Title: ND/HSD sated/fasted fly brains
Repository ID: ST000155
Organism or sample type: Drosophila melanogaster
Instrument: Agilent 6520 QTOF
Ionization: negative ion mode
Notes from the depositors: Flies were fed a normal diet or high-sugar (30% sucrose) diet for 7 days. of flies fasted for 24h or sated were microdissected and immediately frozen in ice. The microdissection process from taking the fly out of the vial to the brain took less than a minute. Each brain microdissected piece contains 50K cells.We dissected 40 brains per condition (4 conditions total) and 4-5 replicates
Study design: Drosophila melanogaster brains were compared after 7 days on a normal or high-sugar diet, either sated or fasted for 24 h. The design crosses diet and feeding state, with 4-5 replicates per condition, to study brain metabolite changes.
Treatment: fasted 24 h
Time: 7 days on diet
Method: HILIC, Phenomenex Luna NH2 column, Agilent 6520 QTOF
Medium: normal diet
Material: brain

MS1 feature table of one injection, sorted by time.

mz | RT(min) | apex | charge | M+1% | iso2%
311.902 | 25.26 | 1.7e3 | - | - | -
260.919 | 25.26 | 1.5e3 | - | - | -
150.941 | 25.26 | 1.2e3 | - | - | -
176.045 | 25.26 | 1.2e3 | - | - | -
152.933 | 25.26 | 8.4e2 | - | - | -
431.834 | 25.26 | 8.4e2 | - | - | -
339.897 | 25.28 | 1.5e3 | - | - | -
176.979 | 25.28 | 9.9e2 | - | - | -
640.783 | 25.28 | 8.9e2 | - | - | -
623.820 | 25.28 | 7.6e2 | - | - | -
516.806 | 25.28 | 7.2e2 | - | - | -
533.812 | 25.29 | 1.9e3 | - | - | -
254.910 | 25.29 | 1.7e3 | - | - | -
354.856 | 25.29 | 1.6e3 | - | - | -
186.973 | 25.29 | 1.6e3 | - | - | -
399.861 | 25.29 | 1.3e3 | - | - | -
390.866 | 25.29 | 1.1e3 | - | - | -
212.916 | 25.29 | 1.0e3 | - | - | -
332.886 | 25.29 | 1.0e3 | - | - | -
276.882 | 25.29 | 8.6e2 | - | - | -
197.036 | 25.29 | 8.1e2 | - | - | -
597.819 | 25.29 | 7.7e2 | - | - | -
374.858 | 25.31 | 1.4e3 | - | - | -
134.973 | 25.31 | 1.1e3 | - | - | -
329.031 | 25.31 | 7.3e2 | - | - | -
364.890 | 25.38 | 9.4e2 | - | - | -
734.770 | 25.39 | 1.1e3 | - | - | -
390.867 | 25.39 | 1.1e3 | - | - | -
143.109 | 25.39 | 8.0e2 | - | - | -
691.978 | 25.41 | 7.5e2 | - | - | -
374.854 | 25.43 | 1.3e3 | - | - | -
254.959 | 25.44 | 7.1e2 | - | - | -
255.233 | 25.46 | 7.3e2 | - | - | -
378.989 | 25.48 | 7.8e2 | - | - | -
478.841 | 25.49 | 7.3e2 | - | - | -
630.796 | 25.51 | 7.0e2 | - | - | -
176.048 | 25.54 | 7.1e2 | - | - | -
502.834 | 25.56 | 7.0e2 | - | - | -
413.823 | 25.58 | 1.4e3 | - | - | -
176.931 | 25.59 | 1.2e3 | - | - | -
198.955 | 25.59 | 7.3e2 | - | - | -
257.924 | 25.61 | 2.2e3 | - | - | -
432.832 | 25.61 | 9.2e2 | - | - | -
595.795 | 25.63 | 9.0e2 | - | - | -
306.075 | 25.63 | 6.9e2 | - | - | -
490.804 | 25.66 | 1.2e3 | - | - | -
413.868 | 25.69 | 1.2e3 | - | - | -
374.854 | 25.69 | 1.1e3 | - | - | -
502.839 | 25.71 | 1.1e3 | - | - | -
535.084 | 25.71 | 1.1e3 | - | - | -
596.817 | 25.73 | 1.2e3 | 1 | 40 | 44
516.810 | 25.74 | 7.1e2 | - | - | -
413.862 | 25.76 | 1.4e3 | - | - | -
150.940 | 25.78 | 8.5e2 | - | - | -
431.839 | 25.78 | 8.4e2 | - | - | -
306.080 | 25.78 | 7.9e2 | - | - | -
621.824 | 25.79 | 8.6e2 | - | - | -
134.973 | 25.79 | 8.0e2 | - | - | -
254.955 | 25.79 | 8.0e2 | - | - | -
197.040 | 25.81 | 7.0e2 | - | - | -
208.937 | 25.83 | 2.0e3 | - | - | -
288.914 | 25.83 | 1.4e3 | - | - | -
212.914 | 25.83 | 9.0e2 | - | - | -
275.881 | 25.83 | 7.4e2 | - | - | -
313.903 | 25.83 | 7.3e2 | - | - | -
216.916 | 25.83 | 7.0e2 | - | - | -
196.908 | 25.88 | 1.1e3 | - | - | -
956.975 | 25.88 | 8.3e2 | - | - | -
516.800 | 25.88 | 8.3e2 | - | - | -
276.930 | 25.89 | 7.6e2 | - | - | -
630.796 | 25.89 | 7.1e2 | - | - | -
413.857 | 25.91 | 1.4e3 | - | - | -
658.795 | 25.91 | 9.6e2 | - | - | -
285.051 | 25.91 | 8.4e2 | - | - | -
314.892 | 25.93 | 1.1e3 | - | - | -
186.975 | 25.93 | 1.1e3 | - | - | -
553.821 | 25.93 | 8.3e2 | - | - | -
762.763 | 25.93 | 7.4e2 | - | - | -
311.902 | 25.94 | 1.3e3 | - | - | -
260.922 | 25.94 | 1.2e3 | - | - | -
354.859 | 25.94 | 1.1e3 | - | - | -
288.910 | 25.96 | 1.5e3 | - | - | -
252.927 | 25.96 | 1.0e3 | - | - | -
272.884 | 25.96 | 8.0e2 | - | - | -
478.834 | 25.98 | 8.3e2 | - | - | -
143.109 | 25.98 | 7.6e2 | - | - | -
698.756 | 26.01 | 7.0e2 | - | - | -
332.879 | 26.03 | 8.2e2 | - | - | -
198.955 | 26.03 | 7.3e2 | - | - | -
122.036 | 26.04 | 1.2e3 | - | - | -
150.939 | 26.04 | 8.7e2 | - | - | -
492.799 | 26.04 | 7.1e2 | - | - | -
254.959 | 26.06 | 8.1e2 | - | - | -
176.048 | 26.08 | 7.9e2 | - | - | -
255.236 | 26.08 | 7.1e2 | - | - | -
192.906 | 26.09 | 1.4e3 | - | - | -
196.904 | 26.09 | 1.2e3 | - | - | -
983.997 | 26.09 | 7.6e2 | - | - | -
597.825 | 26.09 | 7.0e2 | - | - | -
596.811 | 26.11 | 1.5e3 | - | - | -
